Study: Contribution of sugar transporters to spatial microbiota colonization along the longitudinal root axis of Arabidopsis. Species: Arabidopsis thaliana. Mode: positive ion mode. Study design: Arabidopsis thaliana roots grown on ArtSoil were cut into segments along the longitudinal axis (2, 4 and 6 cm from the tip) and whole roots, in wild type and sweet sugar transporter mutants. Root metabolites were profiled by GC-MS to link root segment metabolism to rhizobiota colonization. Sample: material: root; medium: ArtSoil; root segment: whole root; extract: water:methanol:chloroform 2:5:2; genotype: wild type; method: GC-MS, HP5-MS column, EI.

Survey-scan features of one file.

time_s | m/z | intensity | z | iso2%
364 | 134.041 | 9.8e4 | 1 | 5
364 | 130.066 | 1.0e5 | - | -
364 | 199.060 | 6.4e4 | 1 | 5
364 | 184.037 | 5.6e4 | 1 | 5
364 | 107.016 | 5.4e4 | 1 | 2
366 | 147.064 | 6.2e5 | 1 | -
366 | 117.072 | 3.0e5 | 1 | 4
366 | 191.089 | 1.1e5 | - | -
366 | 190.082 | 1.0e5 | - | -
366 | 149.053 | 8.0e4 | - | -
367 | 73.046 | 6.0e5 | 1 | -
367 | 66.020 | 4.2e4 | - | -
368 | 131.086 | 1.2e5 | 1 | 4
368 | 200.068 | 3.4e4 | 1 | 5
368 | 184.037 | 4.8e4 | 1 | 5
368 | 110.020 | 4.0e4 | 1 | -
372 | 173.098 | 3.7e4 | 1 | 5
384 | 72.080 | 6.9e4 | - | -
395 | 116.088 | 7.0e4 | 1 | 5
408 | 281.048 | 3.8e4 | 1 | 17
421 | 147.065 | 2.5e6 | 1 | -
421 | 73.046 | 1.7e6 | - | -
421 | 133.049 | 7.6e5 | - | -
421 | 220.080 | 4.4e5 | 1 | 8
421 | 235.104 | 3.9e5 | 1 | 8
421 | 149.053 | 3.8e5 | - | -
421 | 75.028 | 2.6e5 | - | -
421 | 205.093 | 2.1e5 | 1 | 8
421 | 131.034 | 1.8e5 | - | -
421 | 100.020 | 1.7e5 | 1 | -
421 | 160.023 | 1.7e5 | 1 | 8
421 | 146.079 | 1.7e5 | - | -
421 | 190.070 | 1.7e5 | 1 | 8
421 | 86.041 | 1.7e5 | 1 | -
421 | 74.047 | 1.6e5 | - | -
421 | 89.041 | 1.3e5 | 1 | 4
421 | 134.048 | 1.2e5 | - | -
421 | 72.037 | 9.8e4 | - | -
421 | 162.087 | 9.2e4 | - | -
421 | 71.989 | 8.6e4 | - | -
421 | 132.031 | 7.2e4 | - | -
421 | 135.044 | 6.6e4 | - | -
421 | 103.043 | 6.5e4 | - | -
421 | 174.039 | 5.5e4 | - | -
421 | 69.974 | 5.3e4 | 1 | -
421 | 150.051 | 5.0e4 | - | -
421 | 119.033 | 4.2e4 | 1 | -
421 | 86.004 | 4.0e4 | - | -
421 | 163.067 | 3.6e4 | - | -
421 | 117.018 | 3.3e4 | - | -
422 | 355.067 | 2.6e5 | 1 | 21
422 | 266.997 | 2.1e5 | - | -
422 | 267.997 | 5.4e4 | - | -
422 | 268.992 | 3.9e4 | - | -
441 | 180.082 | 1.3e5 | 1 | 4
441 | 165.059 | 5.2e4 | 1 | 5
444 | 281.049 | 2.4e5 | 1 | 15
444 | 147.064 | 1.5e5 | 1 | -
444 | 73.046 | 9.5e4 | 1 | -
444 | 369.119 | 8.1e4 | 1 | 23
447 | 241.046 | 4.1e5 | 1 | 8
447 | 163.059 | 7.4e4 | 1 | 9
447 | 133.047 | 3.4e4 | - | -
447 | 211.026 | 3.2e4 | 1 | 7
453 | 73.047 | 1.7e6 | - | -
453 | 132.083 | 1.3e6 | 1 | 4
453 | 89.041 | 2.3e5 | 1 | 4
453 | 74.047 | 1.6e5 | - | -
453 | 75.031 | 1.1e5 | - | -
453 | 103.056 | 4.1e4 | - | -
453 | 191.114 | 3.7e4 | 1 | 8
468 | 228.065 | 1.1e6 | 1 | 4
468 | 73.046 | 8.9e5 | 1 | -
468 | 110.020 | 4.3e5 | 1 | -
468 | 184.038 | 4.2e5 | 1 | 4
468 | 134.042 | 3.8e5 | 1 | -
468 | 77.021 | 3.5e5 | 1 | -
468 | 75.027 | 1.5e5 | - | -
468 | 68.994 | 1.3e5 | - | -
468 | 136.022 | 7.4e4 | 1 | 3
468 | 285.084 | 6.5e4 | 1 | 5
468 | 118.047 | 3.2e4 | 1 | -
470 | 281.048 | 4.2e4 | 1 | 18
473 | 144.118 | 4.4e4 | 1 | 4
483 | 281.048 | 1.6e5 | 1 | 17
483 | 369.117 | 4.9e4 | 1 | 25
483 | 73.046 | 8.6e4 | - | -
483 | 147.064 | 2.7e5 | 1 | -
483 | 189.085 | 9.1e4 | 1 | 8
489 | 180.081 | 4.6e4 | 1 | 5
489 | 106.063 | 3.7e4 | 1 | -
489 | 73.046 | 9.3e4 | 1 | -
492 | 179.050 | 7.2e4 | 1 | 5
492 | 135.060 | 5.0e4 | 1 | 4
492 | 105.031 | 4.0e4 | 1 | -
492 | 77.031 | 3.6e4 | - | -
499 | 116.051 | 8.4e4 | - | -
499 | 73.046 | 7.9e4 | - | -
499 | 132.082 | 5.3e4 | - | -
504 | 84.079 | 1.1e5 | 1 | -
507 | 174.110 | 1.9e5 | 1 | 7
507 | 73.045 | 8.5e4 | 1 | -
512 | 147.064 | 2.2e6 | 1 | -
512 | 205.104 | 8.1e5 | 1 | -
512 | 117.034 | 5.6e5 | 1 | 14
512 | 149.051 | 3.7e5 | - | -
512 | 218.112 | 3.2e5 | 1 | 8
512 | 191.086 | 2.2e5 | 1 | -
512 | 103.055 | 1.9e5 | 1 | -
512 | 204.096 | 1.5e5 | - | -
512 | 203.089 | 1.5e5 | - | -
512 | 89.040 | 1.2e5 | 1 | -
512 | 129.071 | 1.0e5 | - | -
512 | 217.105 | 7.8e4 | - | -
512 | 176.994 | 6.5e4 | - | -
512 | 101.040 | 5.1e4 | 1 | -
512 | 150.049 | 4.8e4 | - | -
512 | 163.059 | 4.7e4 | 1 | -
512 | 177.070 | 3.9e4 | 1 | -
512 | 293.138 | 3.3e4 | 1 | 16
512 | 300.071 | 5.9e6 | - | -
512 | 73.047 | 5.7e6 | 1 | -
512 | 314.092 | 4.5e6 | 1 | 15
512 | 301.067 | 3.7e6 | 1 | 5
512 | 283.038 | 1.8e6 | 1 | 15
512 | 207.031 | 1.1e6 | - | -
512 | 225.050 | 1.0e6 | - | -
512 | 191.000 | 8.7e5 | - | -
512 | 133.012 | 7.7e5 | 1 | -
512 | 192.989 | 7.3e5 | - | -
512 | 211.000 | 7.2e5 | - | -
512 | 133.043 | 5.5e5 | - | -
512 | 151.032 | 4.3e5 | 1 | -
512 | 75.036 | 3.7e5 | - | -
512 | 131.033 | 3.6e5 | - | -
512 | 134.995 | 3.1e5 | - | -
512 | 227.036 | 2.5e5 | - | -
512 | 208.031 | 2.4e5 | - | -
512 | 189.020 | 2.3e5 | - | -
512 | 209.024 | 2.3e5 | - | -
512 | 115.002 | 2.2e5 | 1 | -
512 | 205.050 | 2.0e5 | - | -
512 | 298.060 | 1.9e5 | - | -
512 | 226.050 | 1.8e5 | - | -
512 | 269.021 | 1.7e5 | 1 | 12
512 | 180.954 | 1.7e5 | - | -
512 | 192.000 | 1.7e5 | - | -
512 | 221.082 | 1.6e5 | 1 | -
512 | 267.006 | 1.5e5 | 1 | -
512 | 194.995 | 1.4e5 | - | -
512 | 193.988 | 1.3e5 | - | -
512 | 118.997 | 1.1e5 | - | -
512 | 212.000 | 1.1e5 | - | -
512 | 136.976 | 1.0e5 | - | -
512 | 255.004 | 9.4e4 | 1 | 12
512 | 120.984 | 9.0e4 | - | -
512 | 102.966 | 8.7e4 | - | -
512 | 252.990 | 8.7e4 | 1 | -
512 | 134.043 | 8.3e4 | - | -
512 | 164.967 | 7.4e4 | - | -
512 | 313.083 | 7.3e4 | - | -
512 | 77.013 | 6.9e4 | - | -
512 | 178.975 | 6.9e4 | - | -
512 | 61.011 | 6.9e4 | - | -
512 | 102.998 | 6.1e4 | - | -
512 | 212.997 | 6.0e4 | 1 | -
512 | 182.965 | 5.9e4 | - | -
512 | 72.038 | 5.3e4 | - | -
512 | 162.968 | 5.1e4 | - | -
512 | 132.034 | 5.1e4 | - | -
512 | 190.020 | 4.6e4 | - | -
512 | 104.980 | 4.5e4 | - | -
512 | 105.015 | 4.1e4 | - | -
512 | 135.994 | 4.0e4 | - | -
512 | 228.035 | 3.7e4 | - | -
512 | 196.984 | 3.7e4 | - | -
512 | 210.022 | 3.6e4 | - | -
512 | 166.962 | 3.6e4 | - | -
512 | 153.013 | 3.5e4 | - | -
512 | 71.030 | 3.2e4 | - | -
524 | 73.046 | 7.6e4 | 1 | -
534 | 174.111 | 1.5e5 | 1 | 8
534 | 248.128 | 3.4e4 | 1 | 12
535 | 147.064 | 3.0e5 | 1 | -
535 | 149.053 | 3.7e4 | - | -
538 | 341.015 | 8.5e5 | 1 | 23
538 | 429.084 | 4.4e5 | 1 | 30
538 | 73.046 | 3.8e5 | 1 | -
538 | 324.983 | 2.3e5 | 1 | 22
538 | 147.064 | 1.1e5 | - | -
541 | 140.030 | 1.1e5 | 1 | -
541 | 151.058 | 6.2e4 | 1 | -
541 | 200.068 | 4.9e4 | - | -
541 | 82.064 | 4.6e4 | - | -
550 | 73.046 | 2.0e5 | 1 | -
550 | 189.074 | 9.7e4 | 1 | 10
550 | 147.064 | 1.5e5 | 1 | -
550 | 292.131 | 8.7e4 | 1 | 13
552 | 184.038 | 7.6e4 | 1 | 6
552 | 134.041 | 4.9e4 | 1 | -
552 | 77.021 | 4.5e4 | - | -
552 | 285.102 | 3.5e4 | 1 | 9
555 | 245.063 | 6.9e4 | 1 | 8
563 | 117.035 | 4.0e4 | 1 | 5
563 | 215.143 | 3.3e4 | 1 | 6
563 | 97.100 | 8.8e4 | 1 | -
563 | 127.110 | 7.9e4 | 1 | -
563 | 145.120 | 5.8e4 | 1 | -
563 | 69.069 | 4.5e4 | 1 | -
563 | 115.110 | 4.4e4 | 1 | -
569 | 116.051 | 5.0e4 | - | -
569 | 204.122 | 5.6e5 | 1 | 8
569 | 73.046 | 3.5e5 | 1 | -
569 | 218.100 | 3.0e5 | 1 | 9
569 | 147.064 | 1.3e5 | 1 | -
569 | 188.090 | 8.8e4 | - | -
569 | 100.056 | 6.3e4 | 1 | 5
569 | 278.139 | 4.5e4 | 1 | 13
587 | 73.046 | 3.0e5 | 1 | -
587 | 219.110 | 1.6e5 | 1 | -
587 | 218.131 | 1.3e5 | - | -
587 | 147.064 | 8.5e4 | 1 | -
587 | 291.146 | 7.9e4 | - | -
587 | 117.071 | 6.0e4 | 1 | 5
587 | 101.064 | 5.6e4 | 1 | 6
587 | 292.151 | 5.1e4 | - | -
587 | 220.112 | 3.4e4 | - | -
592 | 73.046 | 7.5e4 | 1 | -
592 | 221.082 | 5.9e4 | 1 | 12
606 | 73.046 | 1.2e5 | - | -
606 | 160.076 | 6.6e4 | 1 | 4
606 | 130.031 | 3.6e4 | 1 | 6
639 | 155.097 | 6.6e4 | 1 | 4
639 | 73.045 | 5.3e4 | - | -
646 | 281.048 | 9.2e5 | 1 | 18
646 | 326.962 | 4.4e5 | 1 | 21
646 | 415.031 | 3.1e5 | 1 | 28
646 | 503.100 | 2.8e5 | 1 | 36
646 | 341.013 | 1.8e5 | 1 | 22
646 | 398.999 | 1.3e5 | 1 | 28
646 | 382.968 | 5.7e4 | 1 | -
646 | 324.982 | 5.0e4 | 1 | -
646 | 384.976 | 3.2e4 | 1 | 20
648 | 149.051 | 2.4e5 | - | -
648 | 133.043 | 1.4e5 | - | -
648 | 221.081 | 8.3e4 | - | -
648 | 131.031 | 7.4e4 | 1 | -
648 | 73.046 | 1.9e6 | 1 | -
648 | 147.064 | 1.5e6 | 1 | -
648 | 233.099 | 4.7e5 | 1 | 8
648 | 245.062 | 3.3e5 | 1 | 10
648 | 189.109 | 3.0e5 | - | -
648 | 307.118 | 2.1e5 | 1 | 14
648 | 191.090 | 2.0e5 | - | -
648 | 133.012 | 1.8e5 | - | -
648 | 75.029 | 1.6e5 | - | -
648 | 175.058 | 1.6e5 | 1 | -
648 | 335.111 | 1.6e5 | 1 | 14
648 | 265.108 | 1.5e5 | 1 | 12
648 | 263.127 | 1.3e5 | 1 | -
648 | 190.090 | 1.3e5 | - | -
648 | 101.040 | 1.2e5 | 1 | -
648 | 217.069 | 1.1e5 | 1 | 10
648 | 319.079 | 6.5e4 | 1 | 15
648 | 171.044 | 5.3e4 | 1 | -
648 | 306.143 | 5.2e4 | - | -
648 | 143.050 | 5.0e4 | 1 | 9
648 | 192.089 | 3.8e4 | - | -
648 | 305.136 | 3.2e4 | - | -
653 | 174.110 | 7.3e4 | 1 | 8
659 | 159.081 | 3.5e4 | 1 | 6
660 | 191.089 | 6.2e4 | 1 | 8
666 | 217.068 | 4.1e4 | - | -
667 | 232.116 | 5.7e5 | 1 | 9
667 | 100.056 | 9.8e4 | 1 | 4
667 | 218.099 | 9.8e4 | 1 | 8
667 | 188.126 | 5.5e4 | - | -
667 | 202.068 | 4.7e4 | 1 | -
668 | 73.046 | 7.6e5 | 1 | -
668 | 147.064 | 2.8e5 | 1 | -
668 | 149.052 | 4.0e4 | - | -
668 | 156.082 | 1.3e6 | 1 | 5
668 | 258.094 | 1.6e5 | 1 | 9
668 | 230.100 | 1.3e5 | 1 | -
670 | 84.043 | 2.6e5 | 1 | -
670 | 174.093 | 1.5e5 | 1 | 5
670 | 158.062 | 6.6e4 | 1 | 7
672 | 174.111 | 4.7e5 | 1 | 7
672 | 304.154 | 1.9e5 | 1 | 13
672 | 147.064 | 1.7e5 | 1 | -
672 | 86.041 | 4.8e4 | 1 | 4
672 | 216.084 | 3.5e4 | 1 | 9
676 | 314.113 | 9.9e4 | 1 | 13
690 | 221.081 | 3.5e4 | 1 | 12
700 | 148.109 | 3.2e5 | 1 | 1
700 | 174.091 | 1.5e5 | 1 | 4
700 | 133.086 | 3.7e4 | 1 | -
709 | 73.045 | 1.4e5 | - | -
709 | 159.092 | 7.0e4 | 1 | 7
709 | 116.051 | 3.5e4 | - | -
723 | 246.131 | 8.2e5 | 1 | 9
723 | 73.046 | 3.6e5 | - | -
723 | 128.087 | 2.1e5 | - | -
723 | 147.063 | 2.0e5 | 1 | -
723 | 156.081 | 1.4e5 | 1 | -
723 | 84.043 | 1.4e5 | 1 | 3
723 | 230.099 | 1.2e5 | 1 | 9
723 | 348.142 | 7.0e4 | 1 | 14
723 | 363.165 | 3.8e4 | 1 | 15
723 | 149.049 | 3.6e4 | - | -
723 | 74.046 | 3.2e4 | - | -
723 | 100.056 | 3.2e4 | - | -
723 | 158.064 | 3.2e4 | - | -
723 | 129.084 | 3.2e4 | - | -
729 | 96.079 | 1.5e5 | - | -
729 | 61.010 | 8.4e4 | - | -
729 | 138.125 | 6.2e4 | 1 | -
729 | 110.094 | 4.0e4 | 1 | -
729 | 82.064 | 3.4e4 | - | -
733 | 174.110 | 3.6e4 | 1 | 8
743 | 384.950 | 3.7e4 | 1 | 32
743 | 355.066 | 8.2e5 | 1 | 23
743 | 73.046 | 3.9e5 | 1 | -
743 | 400.979 | 2.2e5 | 1 | 27
743 | 147.064 | 2.1e5 | 1 | -
743 | 221.081 | 2.0e5 | 1 | 13
743 | 281.047 | 1.9e5 | 1 | 17
743 | 266.996 | 7.9e4 | 1 | 20
743 | 415.030 | 6.9e4 | 1 | 28
743 | 326.962 | 6.6e4 | 1 | 22
753 | 73.046 | 1.6e5 | - | -
753 | 231.131 | 4.4e4 | - | -
753 | 116.086 | 4.3e4 | - | -
762 | 217.103 | 4.1e4 | 1 | 10
765 | 156.082 | 1.5e5 | - | -
765 | 173.108 | 1.2e5 | 1 | 5
765 | 155.097 | 4.2e4 | - | -
765 | 84.043 | 3.4e4 | 1 | 4
765 | 73.045 | 1.5e5 | - | -
766 | 268.078 | 4.5e4 | 1 | 9
774 | 73.046 | 5.1e5 | 1 | -
774 | 217.104 | 3.8e5 | 1 | 8
774 | 204.096 | 3.4e5 | 1 | 8
774 | 147.063 | 1.7e5 | 1 | -
774 | 333.167 | 1.2e5 | 1 | 13
774 | 189.073 | 1.1e5 | 1 | -
774 | 191.087 | 6.6e4 | 1 | 7
774 | 129.068 | 3.7e4 | - | -
788 | 186.076 | 4.9e5 | 1 | 1
788 | 155.058 | 4.7e5 | 1 | 7
788 | 128.047 | 3.8e5 | - | -
788 | 171.053 | 1.7e5 | 1 | -
788 | 146.058 | 1.7e5 | - | -
788 | 101.037 | 1.7e5 | - | -
788 | 129.064 | 1.1e5 | - | -
788 | 205.104 | 1.0e5 | - | -
788 | 77.035 | 7.1e4 | - | -
788 | 103.055 | 6.8e4 | - | -
788 | 127.039 | 6.4e4 | - | -
788 | 102.038 | 6.0e4 | - | -
788 | 89.038 | 5.4e4 | - | -
788 | 130.056 | 5.0e4 | - | -
788 | 117.044 | 4.9e4 | - | -
788 | 154.050 | 4.4e4 | - | -
788 | 332.160 | 4.1e4 | 1 | 16
788 | 118.063 | 4.0e4 | - | -
788 | 76.027 | 3.7e4 | - | -
788 | 116.048 | 3.6e4 | - | -
788 | 91.052 | 3.4e4 | 1 | -
788 | 217.104 | 4.1e5 | 1 | 10
788 | 73.046 | 4.0e5 | - | -
788 | 147.063 | 3.1e5 | 1 | -
788 | 319.152 | 1.6e5 | 1 | 13
788 | 307.152 | 6.5e4 | 1 | 14
788 | 189.073 | 6.4e4 | 1 | -
788 | 204.096 | 5.4e4 | - | -
788 | 149.052 | 3.6e4 | - | -
788 | 74.046 | 3.6e4 | - | -
803 | 171.074 | 1.1e5 | 1 | 8
803 | 243.094 | 8.8e4 | 1 | 12
803 | 217.094 | 6.4e4 | 1 | 11
803 | 292.129 | 6.1e4 | 1 | 13
803 | 333.131 | 5.3e4 | 1 | 17
805 | 299.067 | 6.6e4 | 1 | 13
805 | 357.107 | 6.2e4 | 1 | 14
806 | 156.082 | 3.3e5 | 1 | 5
806 | 155.097 | 8.0e4 | - | -
806 | 245.145 | 5.7e4 | - | -
807 | 217.072 | 2.9e6 | - | -
807 | 73.046 | 1.4e6 | 1 | -
807 | 147.064 | 7.1e5 | 1 | -
807 | 218.078 | 5.9e5 | - | -
807 | 450.204 | 4.2e5 | 1 | 21
807 | 219.072 | 2.8e5 | - | -
807 | 232.091 | 2.5e5 | 1 | 9
807 | 305.137 | 2.0e5 | 1 | 13
807 | 191.089 | 1.5e5 | 1 | 8
807 | 149.050 | 1.2e5 | - | -
807 | 257.099 | 1.1e5 | 1 | 10
807 | 133.012 | 8.5e4 | - | -
